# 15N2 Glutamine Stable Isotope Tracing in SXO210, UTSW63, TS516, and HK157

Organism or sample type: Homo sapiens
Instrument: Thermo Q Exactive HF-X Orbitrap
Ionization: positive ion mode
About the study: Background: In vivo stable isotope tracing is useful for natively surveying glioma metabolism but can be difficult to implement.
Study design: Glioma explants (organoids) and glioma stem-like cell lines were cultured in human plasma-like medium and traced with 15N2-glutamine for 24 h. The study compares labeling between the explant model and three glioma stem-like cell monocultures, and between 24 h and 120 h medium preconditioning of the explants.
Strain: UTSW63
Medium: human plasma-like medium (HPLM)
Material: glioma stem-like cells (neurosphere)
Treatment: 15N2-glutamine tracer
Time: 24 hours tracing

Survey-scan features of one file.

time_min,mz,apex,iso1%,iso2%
1.10,365.231,3.1e5,-,-
1.10,703.543,3.0e5,-,-
1.10,498.308,2.9e5,-,-
1.10,452.237,2.9e5,-,-
1.10,394.288,2.8e5,-,-
1.10,769.591,2.7e5,-,-
1.10,401.260,2.4e5,-,-
1.10,456.190,1.8e5,-,-
1.10,357.234,1.8e5,-,-
1.10,702.560,1.7e5,-,-
1.12,562.342,3.0e5,-,-
1.12,572.020,3.0e5,-,-
1.12,195.098,3.0e5,-,-
1.12,443.271,2.6e5,-,-
1.12,736.429,2.5e5,-,-
1.12,678.476,1.9e5,-,-
1.12,300.859,1.7e5,-,-
1.13,604.351,3.1e5,-,-
1.13,732.606,3.0e5,-,-
1.13,738.948,2.9e5,-,-
1.13,435.211,2.9e5,-,-
1.13,421.258,2.7e5,-,-
1.13,276.180,2.7e5,-,-
1.13,586.694,2.6e5,-,-
1.13,399.245,2.6e5,-,-
1.13,782.973,1.8e5,-,-
1.13,332.278,1.7e5,-,-
1.13,118.065,1.7e5,-,-
1.13,689.451,1.3e5,-,-
1.15,692.404,3.1e5,-,-
1.15,379.247,3.0e5,-,-
1.15,791.623,2.8e5,-,-
1.15,95.085,2.8e5,-,-
1.15,372.346,2.6e5,-,-
1.15,456.403,2.5e5,-,-
1.15,688.372,2.4e5,-,-
1.15,696.434,2.2e5,-,-
1.15,651.396,1.8e5,-,-
1.17,90.091,1.4e5,-,-
1.17,305.158,1.1e5,-,-
